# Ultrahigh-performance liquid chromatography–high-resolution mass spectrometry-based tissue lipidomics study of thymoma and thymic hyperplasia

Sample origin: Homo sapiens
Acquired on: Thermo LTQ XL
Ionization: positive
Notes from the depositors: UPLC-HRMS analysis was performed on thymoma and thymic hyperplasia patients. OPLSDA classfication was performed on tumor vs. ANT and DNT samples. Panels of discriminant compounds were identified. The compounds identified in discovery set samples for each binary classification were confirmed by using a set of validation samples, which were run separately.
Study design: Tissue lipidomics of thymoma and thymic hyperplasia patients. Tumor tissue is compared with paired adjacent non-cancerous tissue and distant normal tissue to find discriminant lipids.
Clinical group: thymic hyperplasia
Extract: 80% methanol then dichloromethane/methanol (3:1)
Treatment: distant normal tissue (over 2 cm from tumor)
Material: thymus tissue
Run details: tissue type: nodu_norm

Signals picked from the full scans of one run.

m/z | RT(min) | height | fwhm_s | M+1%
788.606 | 1.41 | 8.5e3 | 6 | 43
632.183 | 1.41 | 5.9e3 | 6 | -
836.084 | 1.41 | 4.1e3 | 5 | -
429.403 | 1.43 | 9.9e3 | 22 | 42
813.569 | 1.43 | 5.3e3 | 4 | 88
111.091 | 1.45 | 7.1e4 | 33 | -
460.268 | 1.45 | 5.7e4 | 14 | 16
678.467 | 1.45 | 5.3e3 | 7 | -
792.059 | 1.45 | 4.7e3 | 6 | 61
426.466 | 1.47 | 5.1e4 | 6 | 15
769.544 | 1.47 | 1.0e4 | 5 | 69
744.580 | 1.47 | 7.7e3 | 6 | 45
262.253 | 1.49 | 1.4e4 | 5 | -
391.403 | 1.49 | 7.7e3 | 5 | -
510.389 | 1.49 | 6.9e3 | 8 | -
196.814 | 1.49 | 6.6e3 | 13 | -
162.112 | 1.49 | 4.8e3 | 19 | -
115.122 | 1.50 | 7.4e4 | 11 | -
145.169 | 1.50 | 4.8e4 | 11 | -
466.328 | 1.50 | 2.2e4 | 8 | 19
747.531 | 1.50 | 1.3e4 | 7 | 74
500.465 | 1.50 | 4.5e3 | 4 | -
760.518 | 1.50 | 3.7e3 | 7 | -
613.455 | 1.52 | 1.5e4 | 8 | 41
700.554 | 1.52 | 9.5e3 | 7 | 40
585.424 | 1.52 | 5.7e3 | 5 | -
186.043 | 1.54 | 5.1e4 | 81 | -
725.518 | 1.54 | 1.7e4 | 7 | 67
836.598 | 1.54 | 1.3e4 | 8 | 47
409.330 | 1.54 | 6.6e3 | 7 | -
526.444 | 1.54 | 5.7e3 | 8 | -
172.133 | 1.56 | 1.1e4 | 83 | -
656.528 | 1.56 | 9.1e3 | 8 | 30
174.160 | 1.58 | 7.2e4 | 53 | -
145.169 | 1.58 | 5.0e4 | 65 | -
703.505 | 1.58 | 2.6e4 | 6 | 56
167.012 | 1.60 | 6.1e4 | 19 | -
130.158 | 1.60 | 4.2e4 | 26 | 4
436.341 | 1.60 | 3.8e4 | 20 | 21
125.986 | 1.60 | 2.2e4 | 52 | -
103.130 | 1.60 | 1.4e4 | 22 | -
681.493 | 1.62 | 3.1e4 | 7 | 56
157.133 | 1.62 | 1.0e4 | 18 | -
612.502 | 1.62 | 9.0e3 | 7 | 33
240.180 | 1.62 | 5.7e3 | 16 | -
259.965 | 1.62 | 3.8e3 | 24 | -
324.216 | 1.63 | 1.7e4 | 14 | -
159.149 | 1.63 | 6.3e3 | 19 | -
231.971 | 1.63 | 4.4e3 | 24 | -
111.091 | 1.65 | 7.0e4 | 12 | -
659.480 | 1.65 | 3.6e4 | 8 | 76
143.154 | 1.65 | 1.3e4 | 20 | -
568.476 | 1.67 | 7.6e3 | 8 | -
384.934 | 1.67 | 5.8e3 | 15 | -
196.154 | 1.67 | 4.5e3 | 18 | -
328.320 | 1.67 | 4.3e3 | 7 | -
194.117 | 1.67 | 3.9e3 | 10 | -
198.688 | 1.67 | 3.8e3 | 19 | -
637.467 | 1.69 | 4.0e4 | 7 | 55
530.345 | 1.69 | 6.0e3 | 16 | -
470.361 | 1.71 | 5.2e4 | 6 | 21
423.325 | 1.71 | 2.4e4 | 7 | 24
500.465 | 1.71 | 1.2e4 | 7 | 22
458.361 | 1.71 | 8.3e3 | 7 | -
508.434 | 1.71 | 4.6e3 | 7 | -
441.335 | 1.73 | 3.9e4 | 6 | 14
615.454 | 1.73 | 3.1e4 | 7 | 64
425.304 | 1.73 | 2.5e4 | 7 | 23
540.424 | 1.73 | 1.8e4 | 7 | 27
790.556 | 1.73 | 1.7e4 | 11 | 44
171.991 | 1.73 | 5.6e3 | 18 | -
368.246 | 1.73 | 4.1e3 | 9 | -
355.331 | 1.73 | 4.1e3 | 6 | -
205.074 | 1.73 | 4.0e3 | 32 | -
463.316 | 1.73 | 3.9e3 | 7 | -
387.267 | 1.73 | 3.9e3 | 8 | -
627.471 | 1.75 | 2.1e4 | 7 | 36
565.564 | 1.75 | 1.6e4 | 8 | 37
512.392 | 1.75 | 1.1e4 | 8 | 29
788.540 | 1.75 | 9.7e3 | 11 | 49
447.324 | 1.75 | 9.1e3 | 8 | -
460.320 | 1.75 | 6.1e3 | 10 | 31
450.377 | 1.75 | 6.0e3 | 7 | -
461.188 | 1.75 | 4.6e3 | 4 | -
401.340 | 1.77 | 2.5e4 | 7 | 22
599.439 | 1.77 | 1.0e4 | 7 | 31
564.402 | 1.77 | 6.8e3 | 8 | 37
524.450 | 1.77 | 6.2e3 | 6 | 29
329.352 | 1.77 | 4.9e3 | 9 | -
653.574 | 1.77 | 3.8e3 | 5 | -
306.276 | 1.77 | 3.7e3 | 5 | -
301.321 | 1.78 | 3.9e4 | 7 | 12
591.580 | 1.78 | 2.0e4 | 9 | 31
536.369 | 1.78 | 2.0e4 | 5 | 20
510.353 | 1.78 | 7.1e3 | 7 | -
710.641 | 1.78 | 5.8e3 | 7 | 48
1168.847 | 1.78 | 5.6e3 | 8 | 71
1156.049 | 1.78 | 4.7e3 | 5 | -
474.371 | 1.78 | 3.6e3 | 8 | -
355.368 | 1.80 | 5.6e4 | 10 | 15
